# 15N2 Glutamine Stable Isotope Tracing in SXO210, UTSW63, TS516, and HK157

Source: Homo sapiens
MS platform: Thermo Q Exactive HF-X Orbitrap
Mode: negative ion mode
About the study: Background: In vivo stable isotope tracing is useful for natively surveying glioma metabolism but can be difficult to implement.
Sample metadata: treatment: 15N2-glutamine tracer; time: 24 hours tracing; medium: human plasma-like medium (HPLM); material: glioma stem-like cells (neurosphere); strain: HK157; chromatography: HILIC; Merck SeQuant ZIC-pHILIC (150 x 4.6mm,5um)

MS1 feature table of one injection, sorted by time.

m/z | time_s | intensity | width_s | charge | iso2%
226.083 | 317 | 1.3e5 | 11 | - | -
424.887 | 317 | 5.5e4 | 40 | - | -
124.996 | 317 | 4.2e4 | 37 | - | -
181.016 | 318 | 1.4e5 | 12 | - | -
229.042 | 318 | 1.1e5 | 6 | - | -
270.943 | 318 | 8.3e4 | 59 | - | -
220.945 | 319 | 3.4e5 | 68 | - | -
278.903 | 319 | 4.5e4 | 22 | - | -
236.919 | 320 | 1.6e5 | 138 | - | -
140.986 | 320 | 1.4e5 | 27 | - | -
368.920 | 320 | 1.0e5 | 61 | - | -
109.006 | 320 | 3.5e4 | 48 | - | -
352.105 | 321 | 4.8e4 | 40 | - | -
440.860 | 321 | 4.2e4 | 52 | - | -
294.877 | 321 | 4.1e4 | 73 | - | -
166.054 | 323 | 5.4e5 | 22 | - | -
302.891 | 323 | 1.9e5 | 69 | - | -
118.969 | 323 | 8.2e4 | 39 | - | -
131.071 | 323 | 4.2e4 | 29 | - | -
190.016 | 323 | 4.1e4 | 18 | - | -
87.047 | 323 | 3.5e4 | 12 | - | -
384.894 | 324 | 1.2e5 | 52 | - | -
408.912 | 324 | 4.7e4 | 67 | - | -
164.072 | 325 | 5.2e5 | 4 | - | -
114.980 | 325 | 4.3e4 | 62 | - | -
181.009 | 326 | 2.8e5 | 136 | - | -
302.948 | 326 | 1.8e5 | 91 | - | -
141.020 | 326 | 6.1e4 | 16 | - | -
141.048 | 327 | 1.6e5 | 20 | - | -
400.868 | 327 | 8.1e4 | 43 | - | -
276.943 | 327 | 4.3e4 | 69 | - | -
110.036 | 328 | 7.2e5 | 25 | - | -
178.051 | 328 | 2.2e5 | 8 | - | -
254.961 | 328 | 1.3e5 | 126 | - | -
229.043 | 328 | 1.1e5 | 8 | - | -
214.016 | 328 | 4.7e4 | 11 | - | -
147.045 | 330 | 9.9e4 | 9 | - | -
132.012 | 330 | 9.2e4 | 8 | - | -
204.064 | 330 | 8.2e4 | 9 | - | -
222.030 | 330 | 7.1e4 | 9 | - | -
352.946 | 330 | 5.2e4 | 54 | - | -
265.023 | 330 | 4.2e4 | 9 | - | -
522.863 | 330 | 3.7e4 | 33 | - | -
246.075 | 331 | 4.0e5 | 9 | 1 | -
249.049 | 331 | 2.3e5 | 8 | - | -
173.082 | 331 | 1.2e5 | 11 | - | -
351.133 | 331 | 5.0e4 | 6 | - | -
374.920 | 331 | 4.4e4 | 13 | - | -
145.051 | 331 | 3.8e4 | 80 | - | -
286.068 | 331 | 3.8e4 | 7 | - | -
238.917 | 331 | 3.5e4 | 31 | - | -
229.114 | 332 | 1.0e5 | 12 | - | -
262.049 | 332 | 1.0e5 | 9 | - | -
124.974 | 332 | 5.0e4 | 12 | - | -
368.013 | 332 | 4.1e4 | 7 | - | -
352.938 | 332 | 4.1e4 | 37 | - | -
181.016 | 333 | 1.1e5 | 13 | - | -
141.013 | 333 | 8.5e4 | 19 | - | -
125.002 | 334 | 8.5e4 | 16 | - | -
454.112 | 334 | 8.4e4 | 10 | - | -
229.055 | 334 | 7.1e4 | 6 | - | -
466.897 | 334 | 6.1e4 | 41 | - | -
140.986 | 335 | 1.6e5 | 15 | - | -
156.954 | 335 | 4.4e4 | 16 | - | -
286.974 | 337 | 1.2e5 | 87 | - | -
181.016 | 337 | 1.0e5 | 10 | - | -
122.022 | 337 | 7.0e4 | 152 | - | -
115.004 | 337 | 6.0e4 | 17 | - | -
349.077 | 337 | 4.5e4 | 10 | - | -
72.993 | 338 | 7.6e5 | 12 | - | -
170.080 | 338 | 6.0e4 | 8 | - | -
203.023 | 338 | 4.0e4 | 18 | - | -
212.091 | 339 | 3.7e5 | 9 | 1 | -
267.074 | 339 | 3.6e5 | 9 | 1 | -
168.950 | 339 | 1.2e5 | 20 | - | -
228.985 | 339 | 1.1e5 | 6 | - | -
355.074 | 339 | 7.9e4 | 8 | - | -
229.043 | 339 | 7.8e4 | 16 | - | -
176.093 | 339 | 7.3e4 | 7 | - | -
384.835 | 339 | 7.2e4 | 20 | - | -
224.845 | 339 | 7.1e4 | 25 | - | -
188.046 | 339 | 4.8e4 | 8 | - | -
289.102 | 340 | 2.0e5 | 9 | 1 | -
215.065 | 340 | 1.6e5 | 9 | - | -
266.090 | 340 | 1.4e5 | 10 | - | -
228.065 | 340 | 1.2e5 | 9 | - | -
371.048 | 340 | 4.5e4 | 9 | - | -
333.092 | 340 | 4.0e4 | 10 | - | -
168.994 | 341 | 8.4e4 | 49 | - | -
229.056 | 341 | 5.1e4 | 29 | - | -
240.086 | 341 | 4.1e4 | 7 | - | -
196.983 | 342 | 9.0e4 | 62 | - | -
300.107 | 342 | 6.4e4 | 7 | - | -
71.014 | 342 | 4.9e4 | 26 | - | -
318.922 | 345 | 1.6e5 | 46 | - | -
384.952 | 345 | 9.2e4 | 37 | - | -
88.040 | 346 | 1.4e5 | 15 | - | -
384.960 | 346 | 8.8e4 | 26 | - | -
243.081 | 346 | 7.5e4 | 8 | - | -
72.993 | 347 | 7.9e5 | 14 | - | -
